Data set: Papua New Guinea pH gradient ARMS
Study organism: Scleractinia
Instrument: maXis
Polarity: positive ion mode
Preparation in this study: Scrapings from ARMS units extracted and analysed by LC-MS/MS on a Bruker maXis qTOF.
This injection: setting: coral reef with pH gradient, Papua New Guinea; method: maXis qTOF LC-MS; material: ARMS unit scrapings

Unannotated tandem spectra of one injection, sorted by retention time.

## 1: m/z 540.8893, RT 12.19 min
ABUNDANT: 200.984 226.989 158.993 131.013. LESS ABUNDANT: 107.986 251.172 282.326 242.971 266.010 163.029 199.032 243.979 284.346 175.975 240.006 362.976 230.966 227.996.

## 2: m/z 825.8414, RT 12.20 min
ABUNDANT: 226.989 158.986 362.989. LESS ABUNDANT: 420.969 520.675 470.000 352.954 430.978 488.970 472.970 266.010 354.963 90.993 243.982 403.031 608.986 417.312 554.492.

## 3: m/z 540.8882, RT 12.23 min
ABUNDANT: 200.985 135.025 226.993 130.009. LESS ABUNDANT: 158.987 278.154 199.012 135.051 539.363 520.496 203.016 242.964 268.984 211.138 494.364 90.991 267.021 283.326.

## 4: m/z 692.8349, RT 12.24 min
ABUNDANT: 226.988. LESS ABUNDANT: 430.981 218.956 297.166 691.110 319.203 422.934 488.959 501.269 410.258 381.349 421.970 299.955 352.951 571.985 381.392 294.978 405.267.

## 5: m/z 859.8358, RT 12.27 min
ABUNDANT: 226.988 430.980. LESS ABUNDANT: 294.981 585.993 402.000 566.978 469.983 472.995 517.951 121.110 431.983 336.993 266.012 135.023 247.131 227.986 583.997 769.099.

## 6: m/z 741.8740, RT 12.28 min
ABUNDANT: 433.232 265.966 336.928 226.949 362.922 158.964. LESS ABUNDANT: 242.925 333.942 472.902 401.933 90.977 244.928 199.249 402.949 404.918 515.897 430.902 302.972.

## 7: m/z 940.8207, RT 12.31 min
ABUNDANT: 226.988 430.973 634.994 498.978. LESS ABUNDANT: 838.969 702.966 566.982 602.909 638.821 528.052 608.989 802.935 228.997 906.960 770.977 865.491 806.345 567.984.

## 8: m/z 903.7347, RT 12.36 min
ABUNDANT: 227.024 363.043 431.053 567.074 499.064. LESS ABUNDANT: 767.727 635.081 768.736 720.097 771.103 693.080 703.083 619.422 573.676 295.032 431.141 165.181 312.041.

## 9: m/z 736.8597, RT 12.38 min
ABUNDANT: 227.025 159.014 431.052. LESS ABUNDANT: 499.066 363.045 567.056 295.037 635.078 703.090 567.088 228.020 585.172 487.058 437.313 465.002 242.997 705.100 464.380.

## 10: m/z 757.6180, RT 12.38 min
ABUNDANT: 227.023 499.062 337.038 130.028 353.018 755.692 431.057 363.043. LESS ABUNDANT: 445.388 163.164 91.006 473.057 470.080 423.027 609.058 433.390 437.330 159.012.

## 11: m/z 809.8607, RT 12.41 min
ABUNDANT: 226.989 266.000 336.978 430.992. LESS ABUNDANT: 150.152 362.995 404.981 242.972 402.005 716.030 200.990 267.014 509.972 344.908 378.969 261.243 543.005 515.984.

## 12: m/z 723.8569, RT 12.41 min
ABUNDANT: 226.988 362.986 430.982 685.557 566.967. LESS ABUNDANT: 685.519 612.824 685.533 582.960 266.001 401.998 431.986 453.106 144.995 363.984 268.988 313.321 498.969.

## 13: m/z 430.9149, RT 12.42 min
ABUNDANT: 158.989 226.987. LESS ABUNDANT: 90.990 227.993 311.346 329.232. LOW ABUNDANCE: 312.369 219.902 429.307 372.226 158.851 295.089 227.067 429.380 159.998 429.228 90.877 341.210.

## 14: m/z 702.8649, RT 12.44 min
ABUNDANT: 226.988 362.984. LESS ABUNDANT: 430.985 294.985 158.988 227.994. LOW ABUNDANCE: 363.993 498.981 488.955 106.970 431.985 634.971.

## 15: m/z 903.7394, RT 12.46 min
ABUNDANT: 430.984 498.982 226.987 362.986 566.981 158.990. LESS ABUNDANT: 767.609 363.985 294.987 768.608 838.983 702.978 227.994 296.991 573.713 634.984 431.987 378.970.

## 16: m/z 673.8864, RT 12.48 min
ABUNDANT: 226.951 265.961 200.951 336.926 197.974. LESS ABUNDANT: 158.964 641.431 294.948 242.933 377.010 294.930 634.810 422.876 266.968 136.113 501.438 410.172 424.933.

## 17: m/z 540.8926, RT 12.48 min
ABUNDANT: 200.953 226.953 336.930 270.978. LESS ABUNDANT: 265.966 268.959 201.962 158.968 336.984 362.922 539.275 135.004 150.130 244.981 507.293 507.400 129.987 537.594.

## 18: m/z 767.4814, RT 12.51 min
ABUNDANT: 226.988 362.986 430.984. LESS ABUNDANT: 294.986 437.276 566.984 498.980 431.989 158.989 556.937 363.989 227.994 284.956. LOW ABUNDANCE: 424.997 184.105 428.987 499.973 356.012.

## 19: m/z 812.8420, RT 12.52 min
ABUNDANT: 150.150 470.007 226.989 430.989 472.975 402.000 404.985 363.002 362.980 605.997. LESS ABUNDANT: 540.984 470.995 336.986 475.014 725.248 630.576 283.095 674.004.

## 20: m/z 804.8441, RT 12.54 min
ABUNDANT: 226.952 362.927 430.919 498.900. LESS ABUNDANT: 702.864 158.965 242.930 294.938 566.894 634.864 432.926 556.868 801.665 802.702 569.920 343.204 530.971 378.898.

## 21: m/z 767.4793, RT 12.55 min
ABUNDANT: 226.952 430.913 362.924 294.938 767.482. LESS ABUNDANT: 158.966 566.891 437.208 438.202 216.917 558.857 499.938 537.918 635.889. LOW ABUNDANCE: 431.011 420.886 439.205 605.914.

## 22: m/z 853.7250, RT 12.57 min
ABUNDANT: 226.987 362.978 430.985 311.971 598.560. LESS ABUNDANT: 336.985 239.999 583.075 393.362 242.961 584.994 665.984 200.987 447.982 582.957 498.994 243.987 265.993.

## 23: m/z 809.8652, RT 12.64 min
ABUNDANT: 226.951 430.911 401.940 362.926 150.126 469.923 472.898 336.922. LESS ABUNDANT: 265.966 134.103 404.921 538.923 158.961 420.881 228.951 431.906 643.569 268.946.

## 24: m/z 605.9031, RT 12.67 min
ABUNDANT: 200.984 226.989 266.003 362.985 336.985 242.964. LESS ABUNDANT: 158.990 130.011 230.962 198.008 201.990 227.995 243.981 366.974 232.932 144.961 162.967 267.014.

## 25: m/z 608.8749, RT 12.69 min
ABUNDANT: 337.032 227.027 201.019 266.049 405.050. LESS ABUNDANT: 295.038 271.069 402.080 198.045 339.080 470.081 294.018 406.049 296.031 267.058 242.992 431.055 312.009.

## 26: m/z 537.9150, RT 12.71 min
ABUNDANT: 201.017 266.046. LESS ABUNDANT: 227.022 130.029 198.038 243.041 228.041 405.455 122.990 403.302 302.317 311.032 535.514 135.061 482.687 131.050 293.045 377.107.

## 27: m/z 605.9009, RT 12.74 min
ABUNDANT: 226.953 200.952 158.963 265.964 336.921 129.990. LESS ABUNDANT: 197.975 370.197 243.945 301.210 207.098 339.130 128.950 235.129 603.442 227.962 375.254 394.872.

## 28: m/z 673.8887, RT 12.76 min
ABUNDANT: 226.953 265.966 200.959 362.926 129.987. LESS ABUNDANT: 197.986 447.915 401.936 336.926 174.944 541.561 326.906 175.052 270.973 422.885 254.980 536.967 244.925.

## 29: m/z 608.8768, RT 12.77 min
ABUNDANT: 336.924 226.953 200.950 265.961 404.921. LESS ABUNDANT: 270.976 362.924 338.130 606.373 174.942 405.213 158.964 227.954 430.914 566.906 266.961 607.329 129.988.

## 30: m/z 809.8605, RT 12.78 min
ABUNDANT: 226.951 265.971 336.929 362.927 401.935. LESS ABUNDANT: 430.911 469.931 158.964 404.902 153.053 566.916 294.952 337.059 423.334 150.127 266.966 432.929 200.989.

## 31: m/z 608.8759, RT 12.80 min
ABUNDANT: 336.928 265.967 226.951 158.963. LESS ABUNDANT: 378.890 200.954 404.915 268.963 430.923 476.166 267.967 447.906 268.939 606.413 470.330 511.938 362.923 174.934.

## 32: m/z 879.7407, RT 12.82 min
ABUNDANT: 879.736 472.906 430.914 265.966 226.951 362.924 877.690 877.744. LESS ABUNDANT: 404.909 537.904 401.940 608.865 336.928 651.856 469.925 242.926 516.931 333.955.

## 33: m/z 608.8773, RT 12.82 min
ABUNDANT: 200.951 336.926 226.954 265.962 430.909 404.920. LESS ABUNDANT: 294.935 270.978 447.904 362.923 158.968 440.938 197.979 406.914 443.918 472.925 182.979 216.921.

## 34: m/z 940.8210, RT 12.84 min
ABUNDANT: 226.951 430.913 770.860 362.929. LESS ABUNDANT: 566.893 702.860 158.967 702.909 498.907 583.868 227.952 511.732 804.830 906.833 242.933 634.883 735.853 838.838.

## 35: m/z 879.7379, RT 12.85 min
ABUNDANT: 879.741 226.953 362.930 404.915 430.913. LESS ABUNDANT: 472.904 469.913 227.956 294.938 540.889 702.875 469.939 336.923 540.929 470.927 608.880 498.907 474.953.

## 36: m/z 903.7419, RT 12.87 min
ABUNDANT: 430.915 226.954 498.905. LESS ABUNDANT: 566.891 362.925 294.936 838.855 903.741 158.968 634.875 692.816 216.927 464.939 900.776 567.902 228.952 768.488 901.708.

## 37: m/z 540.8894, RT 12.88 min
ABUNDANT: 200.952 226.951 129.986. LESS ABUNDANT: 135.005 174.947 337.012 237.106 265.957 367.210 239.967 254.279 197.982 158.968 202.955 539.323 90.981 539.364 132.986.

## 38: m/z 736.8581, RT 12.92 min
ABUNDANT: 431.055 227.023 363.039 499.061 567.073. LESS ABUNDANT: 159.016 635.095 295.033 228.020 703.083 720.174 567.126 432.062 379.019 423.336 271.076 639.068 327.389.

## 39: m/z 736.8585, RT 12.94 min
ABUNDANT: 226.987 430.979 362.986 702.970 158.991. LESS ABUNDANT: 566.971 431.984 634.982 294.985 266.003 328.316 473.982 295.984 610.943 227.999 363.977 381.014 498.978.

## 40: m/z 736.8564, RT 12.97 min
ABUNDANT: 226.950 430.913. LESS ABUNDANT: 498.900 566.894 158.962 634.882 702.861 362.922 227.955 200.952 198.957 703.901 601.196 394.874 347.148 242.921 208.104 363.939.

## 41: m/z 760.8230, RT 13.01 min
ABUNDANT: 226.953 200.953 336.922 158.962 420.883 216.917 430.913. LESS ABUNDANT: 352.893 294.936 362.927 621.866 660.846 446.249 132.993 353.253 140.962 369.191 498.890.

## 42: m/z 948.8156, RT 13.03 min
ABUNDANT: 226.952 158.963 879.736 676.870 362.924. LESS ABUNDANT: 770.853 673.905 812.841 608.884 499.928 242.923 605.899 880.839 227.959 305.169 587.412 446.883 378.890.

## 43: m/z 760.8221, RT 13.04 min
ABUNDANT: 226.953 158.964 362.922. LESS ABUNDANT: 216.925 354.893 294.937 336.932 265.958 352.895 404.916 430.915 218.930 420.931 268.967 472.945 311.933 270.977 279.991.

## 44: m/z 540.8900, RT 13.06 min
ABUNDANT: 200.951 226.953. LESS ABUNDANT: 158.966 129.986 90.975 201.952 311.931 500.485 408.899 202.956 270.972 135.004 469.218 242.929 271.986 197.973 492.560 174.953.

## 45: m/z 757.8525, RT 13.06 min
ABUNDANT: 226.950 566.884 362.920 420.884 634.891 352.897 430.917. LESS ABUNDANT: 488.864 608.896 296.947 418.932 624.857 227.955 673.892 676.869 397.189 609.886 695.064.

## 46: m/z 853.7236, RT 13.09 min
ABUNDANT: 853.732 226.955 362.927. LESS ABUNDANT: 378.896 446.900 447.906 430.914 443.943 242.918 597.506 227.956 283.924 516.897 851.679 379.921 487.491 805.126 351.128.

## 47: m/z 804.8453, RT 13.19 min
ABUNDANT: 226.951 566.889 498.898 634.876 362.923. LESS ABUNDANT: 702.861 158.963 430.915 770.856 294.938 499.898 772.842 635.888 431.919 336.920 432.908 802.575 704.845.

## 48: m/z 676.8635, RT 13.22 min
ABUNDANT: 200.951 226.951 336.929 430.916. LESS ABUNDANT: 362.927 158.965 174.938 404.912 378.923 270.983 337.927 242.926 481.335 173.033 356.908 298.918 370.971 465.229.

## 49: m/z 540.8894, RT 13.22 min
ABUNDANT: 200.953 226.951 158.966. LESS ABUNDANT: 135.005 201.959 369.194 266.964 103.118 147.951 444.853 277.170 537.335 220.955 198.934 304.914 184.071 242.915 318.920.

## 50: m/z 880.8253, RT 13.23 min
ABUNDANT: 226.952 242.926 608.870. LESS ABUNDANT: 472.896 362.927 430.918 560.866 472.927 227.964 158.964 676.865 200.946 744.861 498.882 540.887 609.887 677.866 243.932.

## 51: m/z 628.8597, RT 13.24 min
ABUNDANT: 288.924. LESS ABUNDANT: 220.936 226.952 356.911 158.964 424.903 418.870 292.920 289.929. LOW ABUNDANCE: 466.882 104.105 309.894 336.922 120.001 290.914 354.882 159.965 362.909.

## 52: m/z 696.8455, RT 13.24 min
ABUNDANT: 288.923 226.950. LESS ABUNDANT: 356.911 220.934 424.898 158.966 554.848. LOW ABUNDANCE: 262.924 439.314 228.964 430.920 492.888 656.836 543.262 357.900 216.930 294.985 571.884.

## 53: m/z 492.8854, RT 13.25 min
ABUNDANT: 220.936 288.922. LESS ABUNDANT: 222.937 289.922 350.895 200.954 221.939 158.964 194.933 237.940 238.946 300.904 90.977 216.942 106.949 303.152 418.880 434.260.

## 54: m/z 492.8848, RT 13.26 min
ABUNDANT: 220.933. LESS ABUNDANT: 288.923 350.899 158.966 90.975 238.944 226.950 300.932 214.921 298.970 352.931 194.938 224.926 354.881 212.947 184.082 491.306 332.859.

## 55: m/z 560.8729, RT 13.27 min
ABUNDANT: 288.922 220.933. LESS ABUNDANT: 158.964 226.952 350.894 289.925 356.910 144.079 418.897 292.927 120.007 90.977 443.159 221.938 385.203 386.857 486.887 106.947.

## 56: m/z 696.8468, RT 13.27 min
ABUNDANT: 288.924. LESS ABUNDANT: 220.932 356.912 158.965 424.898 226.948 289.936 492.907 421.895 456.259 482.880 425.894 236.903 530.865 628.857 242.923 434.861 648.811.

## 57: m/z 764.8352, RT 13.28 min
ABUNDANT: 288.922 356.910 226.954. LESS ABUNDANT: 424.897 492.872 560.874 684.823 158.961 289.928 554.859 380.899 424.749 304.911 425.904 532.866 560.810 184.063 262.932.

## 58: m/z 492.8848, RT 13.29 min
ABUNDANT: 220.935 288.924. LESS ABUNDANT: 158.961 402.206 384.863 350.905 222.941 289.929 354.903 371.147 90.973 238.943 264.940 345.171 356.890 250.948 265.073 412.889.

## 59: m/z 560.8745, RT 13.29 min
ABUNDANT: 288.921. LESS ABUNDANT: 220.934 226.952 289.919 350.887 158.964 392.881 418.882 206.975 290.922 460.827 392.250 452.830 286.983 353.013 404.921 318.065 328.906.

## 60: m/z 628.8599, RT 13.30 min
ABUNDANT: 288.921. LESS ABUNDANT: 220.932 226.950 289.924 356.904 350.902 496.834 90.977 448.838 392.893 418.872 470.041 424.884 204.033 262.916 244.925 434.861 483.866.
